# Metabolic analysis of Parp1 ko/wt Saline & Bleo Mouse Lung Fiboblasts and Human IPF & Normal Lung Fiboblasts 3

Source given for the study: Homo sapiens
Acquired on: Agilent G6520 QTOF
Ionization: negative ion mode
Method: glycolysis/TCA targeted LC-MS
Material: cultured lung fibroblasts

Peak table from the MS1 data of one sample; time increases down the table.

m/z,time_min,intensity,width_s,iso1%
193.052,18.30,1.1e3,72,-
285.100,18.31,1.2e3,114,-
633.126,18.31,8.1e2,11,-
272.881,18.31,7.8e2,21,-
613.140,18.33,1.0e3,15,-
305.064,18.35,1.3e3,6,-
274.050,18.35,9.6e2,14,-
196.908,18.35,8.3e2,9,-
601.325,18.36,8.5e2,7,-
180.837,18.36,6.0e2,28,-
116.928,18.38,1.4e3,17,-
233.922,18.38,7.8e2,20,-
325.018,18.41,9.0e2,17,-
248.888,18.41,6.1e2,9,-
339.028,18.41,6.0e2,11,-
292.891,18.41,5.9e2,7,-
170.905,18.43,6.5e2,8,-
178.840,18.45,1.1e3,64,-
470.255,18.45,6.5e2,26,-
420.004,18.46,6.2e2,16,-
257.814,18.48,6.1e2,21,-
384.032,18.50,6.6e2,18,-
435.981,18.51,1.6e3,17,-
400.005,18.53,1.7e3,16,-
171.136,18.53,1.0e3,66,-
437.978,18.55,6.8e2,17,-
489.283,18.55,6.3e2,8,-
256.236,18.56,1.7e3,23,-
176.044,18.56,9.7e2,57,-
121.031,18.56,9.1e2,29,-
176.840,18.56,8.9e2,23,-
1007.998,18.56,6.6e2,47,-
479.139,18.58,7.3e2,16,-
172.830,18.60,1.0e3,30,-
115.075,18.60,9.4e2,70,-
336.895,18.60,6.0e2,14,-
171.100,18.61,7.0e2,18,-
281.246,18.63,8.9e2,31,-
856.980,18.63,7.1e2,39,-
495.111,18.65,1.4e3,14,-
170.833,18.65,9.7e2,23,-
274.052,18.65,8.2e2,24,-
299.016,18.65,7.6e2,10,-
330.914,18.65,6.7e2,22,-
208.071,18.65,6.4e2,59,-
168.835,18.66,7.3e2,32,-
275.090,18.66,6.8e2,10,-
192.902,18.66,6.5e2,24,-
513.297,18.66,6.0e2,25,-
258.919,18.68,1.1e3,32,-
143.107,18.68,9.6e2,46,-
259.023,18.68,6.4e2,8,-
250.978,18.70,6.1e2,27,-
345.087,18.70,5.9e2,25,-
1177.235,18.70,5.8e2,28,-
116.927,18.71,5.8e2,18,-
270.933,18.73,9.0e2,19,-
235.179,18.73,7.0e2,46,-
194.938,18.73,6.0e2,10,-
230.022,18.75,1.5e3,10,-
171.104,18.76,8.1e2,7,-
133.014,18.78,7.9e2,10,-
255.823,18.78,7.8e2,10,-
114.926,18.80,5.9e2,10,-
288.908,18.81,1.3e3,44,-
325.015,18.81,9.0e2,37,-
121.029,18.83,7.9e2,15,-
274.049,18.83,7.8e2,25,-
303.082,18.83,7.7e2,14,-
281.244,18.83,6.5e2,6,-
230.019,18.86,1.1e3,7,-
325.019,18.86,9.4e2,12,-
369.021,18.86,8.1e2,14,-
289.070,18.86,7.7e2,13,-
256.235,18.88,1.5e3,67,-
233.922,18.88,7.6e2,32,-
170.906,18.88,6.7e2,35,-
192.958,18.90,1.0e3,11,-
344.070,18.90,9.6e2,17,-
170.833,18.90,8.8e2,20,-
470.254,18.90,8.6e2,34,-
234.925,18.90,7.9e2,18,-
404.993,18.90,5.8e2,13,-
133.009,18.91,7.0e2,20,-
143.105,18.93,9.3e2,36,-
487.284,18.95,1.0e3,151,-
420.968,18.95,8.1e2,11,-
513.294,18.95,5.9e2,25,-
298.067,18.96,7.3e2,15,-
330.912,18.96,6.7e2,8,-
94.980,18.98,9.8e2,16,-
285.097,19.00,1.0e3,29,-
276.025,19.00,7.7e2,13,-
193.053,19.01,8.9e2,12,-
209.932,19.01,6.7e2,28,-
121.033,19.05,6.4e2,21,-
785.975,19.06,1.6e3,8,-
305.023,19.06,7.6e2,11,-
92.927,19.06,6.2e2,57,-
939.998,19.06,6.0e2,40,-
978.966,19.06,5.8e2,16,-
857.973,19.08,1.3e3,115,-
258.922,19.08,9.8e2,10,-
290.967,19.08,9.1e2,8,-
171.101,19.08,8.4e2,30,-
1005.959,19.08,7.3e2,15,-
345.084,19.10,6.2e2,4,-
330.915,19.11,7.3e2,8,-
152.938,19.11,7.2e2,24,-
281.248,19.15,6.2e2,37,-
176.043,19.16,1.1e3,50,-
780.025,19.18,1.6e3,48,29
241.218,19.18,8.2e2,28,-
362.044,19.20,7.1e2,11,-
882.022,19.20,6.1e2,79,-
271.999,19.21,1.4e3,17,-
108.900,19.21,7.7e2,41,-
620.016,19.21,7.1e2,21,-
300.016,19.23,1.2e3,15,-
176.983,19.23,1.1e3,69,-
295.990,19.23,6.3e2,7,-
300.013,19.25,8.3e2,20,-
152.046,19.25,8.1e2,16,-
425.090,19.25,7.8e2,24,-
286.919,19.25,7.3e2,9,-
431.114,19.25,6.2e2,8,-
179.028,19.26,1.4e3,19,-
152.939,19.26,6.8e2,8,-
230.915,19.26,5.9e2,33,-
293.995,19.28,1.2e3,19,-
90.018,19.28,9.1e2,14,-
134.035,19.30,1.6e3,16,-
87.009,19.30,1.1e3,13,-
273.003,19.30,1.1e3,11,-
130.086,19.30,7.9e2,32,-
259.018,19.30,6.4e2,8,-
174.986,19.30,6.4e2,9,-
223.015,19.31,6.5e2,12,-
302.910,19.31,6.1e2,12,-
984.007,19.33,1.5e3,102,-
199.043,19.33,1.2e3,15,-
147.029,19.35,1.0e3,20,-
601.005,19.35,7.4e2,13,-
112.012,19.35,6.4e2,8,-
275.018,19.36,6.7e2,12,-
192.956,19.38,1.5e3,111,-
192.901,19.38,8.3e2,40,-
235.179,19.38,6.0e2,16,-
206.965,19.40,8.8e2,13,-
417.090,19.40,7.8e2,21,-
581.028,19.40,6.0e2,15,-
85.029,19.41,1.3e3,19,-
96.970,19.41,8.2e2,8,-
323.029,19.41,6.3e2,20,-
402.993,19.43,1.5e3,10,27
654.938,19.43,1.2e3,15,-
417.097,19.43,6.8e2,9,-
296.872,19.43,5.9e2,12,-
258.918,19.46,1.0e3,10,-
208.069,19.46,6.2e2,37,-
306.076,19.48,1.4e3,65,-
347.040,19.48,7.5e2,15,-
92.927,19.50,7.7e2,49,-
132.937,19.51,1.6e3,173,-
230.910,19.51,5.8e2,8,-
685.199,19.53,9.8e2,19,42
136.860,19.53,8.5e2,9,-
192.902,19.53,7.7e2,34,-
168.990,19.53,7.3e2,17,-
133.010,19.53,7.2e2,26,-
285.099,19.55,9.7e2,21,-
171.139,19.55,8.2e2,8,-
856.980,19.55,8.1e2,59,-
143.107,19.55,6.7e2,20,-
155.944,19.55,6.5e2,11,-
174.953,19.56,1.6e3,54,-
1080.007,19.56,8.9e2,22,-
234.922,19.56,8.0e2,21,-
121.034,19.56,6.4e2,21,-
259.019,19.56,6.1e2,24,-
308.976,19.58,6.8e2,11,-
193.053,19.60,9.7e2,12,-
439.966,19.60,8.6e2,9,-
292.893,19.60,6.0e2,6,-
857.973,19.61,1.2e3,173,-
978.978,19.61,6.6e2,78,-
439.961,19.63,9.2e2,14,-
299.006,19.63,7.7e2,13,-
433.293,19.63,6.1e2,35,-
270.929,19.65,8.8e2,9,-
330.914,19.65,7.7e2,7,-
261.055,19.66,1.6e3,13,-
121.030,19.66,9.0e2,8,-
115.077,19.66,6.7e2,10,-
171.103,19.66,6.4e2,11,-
172.830,19.66,6.0e2,15,-
1010.024,19.68,7.8e2,123,-
155.946,19.68,7.2e2,39,-
489.276,19.68,5.9e2,32,-
258.921,19.70,1.4e3,52,-
